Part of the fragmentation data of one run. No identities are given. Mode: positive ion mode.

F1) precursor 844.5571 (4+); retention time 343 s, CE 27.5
- ++++ [50-100%]: 309.2792
- +++ [20-50%]: 310.2835; 785.4780
- ++ [5-20%]: 447.3820; 508.2180; 661.4872; 784.4997; 1588.1075; 3305.1697
- + [0-5%]: 434.5467

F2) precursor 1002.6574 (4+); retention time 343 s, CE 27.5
- ++++ [50-100%]: 309.2792
- +++ [20-50%]: 310.2834
- ++ [5-20%]: 307.2650; 351.7727; 598.8199; 606.8869; 669.1832; 1146.3362; 2410.5916

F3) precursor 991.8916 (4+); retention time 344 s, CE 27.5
- ++++ [50-100%]: 309.2798
- +++ [20-50%]: 310.2833
- ++ [5-20%]: 274.9092; 313.3117; 361.4413; 515.8030; 877.1801; 1290.6644

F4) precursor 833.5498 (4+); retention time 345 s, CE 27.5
- ++++ [50-100%]: 309.2792
- +++ [20-50%]: 310.2816
- ++ [5-20%]: 485.5067; 508.3878; 587.0858; 593.9363; 684.0479; 713.2017; 1377.3097; 3261.1160

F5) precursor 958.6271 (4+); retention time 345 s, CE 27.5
- ++++ [50-100%]: 309.2794
- +++ [20-50%]: 310.2837
- ++ [5-20%]: 283.1758; 307.2641; 331.1775; 995.0042; 1052.6257; 1087.0538; 3532.1655; 3588.9778

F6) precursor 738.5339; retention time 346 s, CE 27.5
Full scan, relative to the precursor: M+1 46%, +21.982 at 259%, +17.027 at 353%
- ++++ [50-100%]: 91.9508
- +++ [20-50%]: 89.0598; 133.0866; 309.2809; 388.4590; 728.9756
- ++ [5-20%]: 51.9102; 392.9574

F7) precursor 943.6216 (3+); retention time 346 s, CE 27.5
- ++++ [50-100%]: 309.2796
- ++ [5-20%]: 238.0524; 279.8294; 300.2973; 307.2652; 308.1375; 310.2836; 485.8783; 935.4222; 1287.9617

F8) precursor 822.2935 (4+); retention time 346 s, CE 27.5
- ++++ [50-100%]: 309.2794
- ++ [5-20%]: 309.3144; 310.2833; 508.2524; 639.4980; 763.4854; 777.5365; 955.1341; 1038.8470; 1548.0863

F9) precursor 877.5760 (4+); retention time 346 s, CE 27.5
- ++++ [50-100%]: 309.2797
- +++ [20-50%]: 310.2840
- ++ [5-20%]: 452.4636; 508.0143; 576.2216; 809.5092; 938.6697; 1523.1337; 2187.6892
- + [0-5%]: 283.2623

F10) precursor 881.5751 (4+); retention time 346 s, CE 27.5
- ++++ [50-100%]: 309.2786
- ++ [5-20%]: 283.2639; 284.2654; 310.2820; 633.9785; 657.2183; 705.2352; 722.7012; 725.0837; 1306.3663

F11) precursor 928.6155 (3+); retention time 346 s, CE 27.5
- ++++ [50-100%]: 309.2802
- ++ [5-20%]: 307.2643; 308.2642; 310.2812; 422.7062; 422.7632; 901.5406; 1323.0093; 2030.7679; 2664.8762

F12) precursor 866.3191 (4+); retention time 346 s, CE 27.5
- ++++ [50-100%]: 309.2799
- ++ [5-20%]: 310.2835; 508.4454; 784.5027; 798.4749; 1004.5139; 1638.7240; 1769.8608; 2092.3279; 3220.6995

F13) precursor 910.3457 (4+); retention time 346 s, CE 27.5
- ++++ [50-100%]: 309.2796; 782.5057
- +++ [20-50%]: 310.2843
- ++ [5-20%]: 396.1236; 784.5118; 1332.1801; 1377.3121; 2221.5405; 3082.6140

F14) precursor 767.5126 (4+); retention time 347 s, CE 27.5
- ++++ [50-100%]: 309.2793
- +++ [20-50%]: 310.2835
- ++ [5-20%]: 258.3391; 272.9482; 283.2661; 322.7090; 328.2013; 545.7023; 549.6024; 1409.9354

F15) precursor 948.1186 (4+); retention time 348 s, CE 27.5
- ++++ [50-100%]: 309.2796
- ++ [5-20%]: 291.0806; 298.2429; 310.2849; 1798.0033

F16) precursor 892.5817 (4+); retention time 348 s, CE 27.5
- ++++ [50-100%]: 309.2794
- ++ [5-20%]: 265.7532; 272.1449; 391.8665; 812.7916; 1276.3929

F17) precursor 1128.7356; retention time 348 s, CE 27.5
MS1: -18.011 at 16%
- ++++ [50-100%]: 91.9547; 609.2714; 665.3305
- +++ [20-50%]: 91.9485; 461.2134; 496.8696; 721.3972
- ++ [5-20%]: 138.9197; 345.9876; 588.9632

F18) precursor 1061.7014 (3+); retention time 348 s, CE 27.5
- ++++ [50-100%]: 309.2801
- +++ [20-50%]: 1587.0295
- ++ [5-20%]: 287.7977; 310.2834; 438.4825; 488.7695; 946.8875; 1199.4666; 1266.9169; 1373.3121

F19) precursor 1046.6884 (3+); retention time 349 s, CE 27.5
- ++++ [50-100%]: 309.2791
- ++ [5-20%]: 281.8599; 310.2835; 386.8061; 393.6594; 480.8244; 563.3151; 782.4971

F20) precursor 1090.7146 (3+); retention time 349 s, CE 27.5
- ++++ [50-100%]: 309.2786
- +++ [20-50%]: 379.2300; 391.2392; 500.4815; 679.6408; 852.8551
- ++ [5-20%]: 371.4755

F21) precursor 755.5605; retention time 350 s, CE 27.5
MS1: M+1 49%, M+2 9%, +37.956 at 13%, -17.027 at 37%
- ++++ [50-100%]: 89.0599; 91.9522
- +++ [20-50%]: 133.0873; 210.8792; 238.1199; 309.2798

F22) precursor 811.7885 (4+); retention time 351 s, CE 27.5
- ++++ [50-100%]: 309.2795
- +++ [20-50%]: 310.2836
- ++ [5-20%]: 341.2808; 351.7920; 425.1905; 450.8927; 676.6173; 1596.9924; 2122.4895

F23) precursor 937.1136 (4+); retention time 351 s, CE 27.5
- ++++ [50-100%]: 309.2791
- ++ [5-20%]: 310.2837; 327.2029; 412.6416; 2038.1168; 3345.1963; 3573.8484

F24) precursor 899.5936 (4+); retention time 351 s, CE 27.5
- ++++ [50-100%]: 309.2793
- ++ [5-20%]: 307.2639; 310.2834; 463.1852; 484.2167; 508.4069; 566.6376; 568.2024; 961.8868; 1245.4872

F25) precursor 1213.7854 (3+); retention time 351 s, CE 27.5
- ++++ [50-100%]: 309.2805; 703.4908
- +++ [20-50%]: 329.2447; 471.6993; 1097.7623; 1167.6996; 1318.3480; 2197.8853; 2338.2732; 3072.8867

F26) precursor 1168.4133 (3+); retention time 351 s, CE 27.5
- ++++ [50-100%]: 309.2781; 422.2688; 517.9114; 532.2167; 853.4210; 1215.0210; 1982.4135; 2413.9636; 2705.2524; 2959.3926

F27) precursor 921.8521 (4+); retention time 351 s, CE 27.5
- ++++ [50-100%]: 309.2804
- +++ [20-50%]: 310.2852; 1374.7930; 2850.1462
- ++ [5-20%]: 311.2928; 329.2415; 348.9569; 611.1941; 694.8953; 1573.6445

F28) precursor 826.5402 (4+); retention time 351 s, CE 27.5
- ++++ [50-100%]: 309.2795
- +++ [20-50%]: 1821.5076
- ++ [5-20%]: 234.8955; 310.2800; 460.9438; 628.0762; 639.0309; 841.8253; 1825.9060

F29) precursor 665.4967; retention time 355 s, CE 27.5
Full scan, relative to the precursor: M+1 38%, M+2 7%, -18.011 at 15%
- ++++ [50-100%]: 665.4987
- ++ [5-20%]: 73.9440; 91.9490; 91.9539; 117.9055; 307.0908; 322.9675; 376.1569; 409.2615; 617.1004

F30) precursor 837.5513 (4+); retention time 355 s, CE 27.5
- ++++ [50-100%]: 309.2809
- +++ [20-50%]: 283.2621; 310.2797; 740.6735; 930.9833; 1262.1272
- ++ [5-20%]: 276.0276; 285.8396; 444.0582

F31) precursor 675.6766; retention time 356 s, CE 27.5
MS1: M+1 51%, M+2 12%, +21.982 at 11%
- ++++ [50-100%]: 91.9522; 303.3062; 338.3409
- +++ [20-50%]: 184.0737; 286.7699; 321.3141

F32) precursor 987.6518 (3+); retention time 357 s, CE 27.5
- ++++ [50-100%]: 309.2795
- ++ [5-20%]: 273.0842; 307.2660; 310.2847; 576.5129; 833.8727; 1443.3152
- + [0-5%]: 375.7091

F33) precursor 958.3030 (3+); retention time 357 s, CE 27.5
- ++++ [50-100%]: 309.2798
- +++ [20-50%]: 310.2844
- ++ [5-20%]: 307.2621; 531.7312; 620.5161; 830.6967; 1059.9667; 1296.1418; 1534.6582; 2130.2920

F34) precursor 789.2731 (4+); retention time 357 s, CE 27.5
- ++++ [50-100%]: 309.2796
- ++ [5-20%]: 233.2826; 301.2385; 310.2826; 1321.5092; 2435.4348

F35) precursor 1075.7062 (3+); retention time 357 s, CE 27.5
- ++++ [50-100%]: 309.2801
- +++ [20-50%]: 310.2817; 1733.2480; 2453.3069
- ++ [5-20%]: 238.3589; 659.6942; 1533.7426

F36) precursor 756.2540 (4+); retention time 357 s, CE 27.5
- ++++ [50-100%]: 309.2791
- ++ [5-20%]: 218.2323; 265.8403; 283.2652; 343.9391; 374.9684; 598.7212; 819.3831; 1133.6732; 1681.6205

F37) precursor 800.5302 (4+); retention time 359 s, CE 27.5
- ++++ [50-100%]: 309.2794
- +++ [20-50%]: 310.2837
- ++ [5-20%]: 239.1501; 265.2511; 456.6966; 517.0242; 563.6129; 760.2277; 1117.6315; 3161.8025

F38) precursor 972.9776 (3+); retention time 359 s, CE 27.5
- ++++ [50-100%]: 309.2798
- ++ [5-20%]: 310.2831; 386.9666; 438.1228; 609.5340; 692.1962; 781.0650; 1107.1691; 1209.2789; 1973.0018

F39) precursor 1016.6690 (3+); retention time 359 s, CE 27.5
- ++++ [50-100%]: 309.2797
- ++ [5-20%]: 209.5319; 247.9876; 310.2827; 388.2854; 529.3077; 798.4585; 807.7595; 1982.1676; 2128.3623

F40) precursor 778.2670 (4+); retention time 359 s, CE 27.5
- ++++ [50-100%]: 309.2798
- +++ [20-50%]: 310.2822
- ++ [5-20%]: 234.1487; 260.6389; 502.7787; 641.8090; 1634.6488; 1670.7145; 1968.5547; 2106.5305

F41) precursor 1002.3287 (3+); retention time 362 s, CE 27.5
- ++++ [50-100%]: 309.2793
- ++ [5-20%]: 310.2835; 999.5231; 1078.1642; 1621.6812; 2141.2847
- + [0-5%]: 260.1953

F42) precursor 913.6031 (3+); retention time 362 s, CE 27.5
- ++++ [50-100%]: 309.2792
- ++ [5-20%]: 188.9797; 291.2231; 294.1765; 307.2642; 310.2841; 330.0465; 473.5695; 610.8947; 699.1094

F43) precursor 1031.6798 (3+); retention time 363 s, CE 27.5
- ++++ [50-100%]: 309.2794
- ++ [5-20%]: 310.2838; 453.7546; 765.8652; 800.1317; 956.9379; 1021.6357
- + [0-5%]: 259.2544; 275.7888; 293.4857

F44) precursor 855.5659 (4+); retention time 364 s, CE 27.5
- ++++ [50-100%]: 309.2798
- +++ [20-50%]: 310.2830
- ++ [5-20%]: 354.8402; 651.4539; 706.1174; 1739.0117

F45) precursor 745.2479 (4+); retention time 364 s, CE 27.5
- ++++ [50-100%]: 309.2793
- ++ [5-20%]: 256.6727; 323.7024; 350.9266; 470.8005; 484.8442; 533.6038; 559.2105; 617.7866; 1426.3418

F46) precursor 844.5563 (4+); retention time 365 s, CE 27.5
- ++++ [50-100%]: 309.2794
- +++ [20-50%]: 310.2827; 661.4781; 785.4838
- ++ [5-20%]: 530.4159; 654.0499; 844.5494; 2163.3391; 2188.5601; 2376.3525

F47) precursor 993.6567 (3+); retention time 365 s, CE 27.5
- ++++ [50-100%]: 283.2646; 309.2795
- +++ [20-50%]: 310.2819; 429.7719; 431.7618; 465.5558; 663.5963; 736.6406; 867.5032; 2147.8389

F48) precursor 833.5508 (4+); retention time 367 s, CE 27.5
- ++++ [50-100%]: 309.2794
- ++ [5-20%]: 242.3569; 262.5303; 275.8669; 310.2831; 369.4783; 505.3046; 678.8386; 1297.0253

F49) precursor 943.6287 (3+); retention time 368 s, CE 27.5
- ++++ [50-100%]: 309.2794
- ++ [5-20%]: 310.2831
- + [0-5%]: 334.6362; 371.2238; 506.3779; 638.7489; 778.5411; 855.8050; 1358.0746; 2596.9136

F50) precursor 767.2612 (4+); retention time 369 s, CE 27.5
- ++++ [50-100%]: 309.2791
- ++ [5-20%]: 310.2832; 338.9702; 441.5124; 484.6537; 566.6491; 1011.4102; 1018.8687; 1357.9429; 1408.2450

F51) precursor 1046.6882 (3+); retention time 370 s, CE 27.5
- ++++ [50-100%]: 309.2791
- ++ [5-20%]: 283.1753; 310.2838; 410.2950; 483.3495; 766.1049; 875.5884; 1296.6267; 1811.9126; 2452.2324

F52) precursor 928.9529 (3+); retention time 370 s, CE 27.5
- ++++ [50-100%]: 309.2798
- ++ [5-20%]: 310.2828; 311.2928; 346.1448; 1372.3351
- + [0-5%]: 191.6537; 215.6217

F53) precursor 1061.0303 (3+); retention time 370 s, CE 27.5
- ++++ [50-100%]: 309.2798
- ++ [5-20%]: 229.8738; 250.9917; 264.6152; 310.2812; 310.3517; 341.3610; 397.4531; 846.8937; 1116.8563

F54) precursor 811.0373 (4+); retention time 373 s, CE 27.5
- ++++ [50-100%]: 309.2797
- ++ [5-20%]: 265.9391; 266.7252; 285.7199; 310.2823; 416.6056; 556.7007

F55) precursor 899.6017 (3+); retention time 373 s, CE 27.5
- ++++ [50-100%]: 309.2794
- ++ [5-20%]: 188.4128; 219.6274; 310.2828; 325.1682; 389.4278; 794.4127; 1018.5196; 1426.1365; 1996.6776

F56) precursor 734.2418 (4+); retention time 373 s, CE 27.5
- ++++ [50-100%]: 309.2796; 387.1606; 1083.1403; 1905.7706; 2770.3696
- +++ [20-50%]: 227.0953; 307.3594; 519.2578; 519.3563; 568.2383

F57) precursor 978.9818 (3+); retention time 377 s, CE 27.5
- ++++ [50-100%]: 283.2645; 309.2800
- +++ [20-50%]: 1335.1299; 1630.5870; 1834.0739; 2226.3186; 2425.3687
- ++ [5-20%]: 243.7157; 390.2570

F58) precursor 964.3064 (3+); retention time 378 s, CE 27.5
- ++++ [50-100%]: 283.2633; 309.2805; 2155.0012; 2364.1143
- +++ [20-50%]: 284.2696; 310.2832; 502.5731; 506.5549; 538.0108; 701.5599

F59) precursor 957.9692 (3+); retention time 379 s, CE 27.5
- ++++ [50-100%]: 309.2793
- ++ [5-20%]: 310.2838
- + [0-5%]: 283.1750; 287.1515; 309.3141; 325.5262; 327.2003; 568.1044; 666.3101; 855.4625

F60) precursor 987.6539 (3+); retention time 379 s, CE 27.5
- ++++ [50-100%]: 309.2799
- ++ [5-20%]: 283.1746; 310.2833
- + [0-5%]: 410.2593; 518.8369; 526.8444; 538.9291; 620.0098; 723.5447; 779.2227

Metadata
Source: Mus musculus
MS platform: Thermo Q Exactive Orbitrap
Medium: control diet
Material: blood plasma
Treatment: dimethyl fumarate
Sample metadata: diet: ctrl; sample source: Plasma
Title: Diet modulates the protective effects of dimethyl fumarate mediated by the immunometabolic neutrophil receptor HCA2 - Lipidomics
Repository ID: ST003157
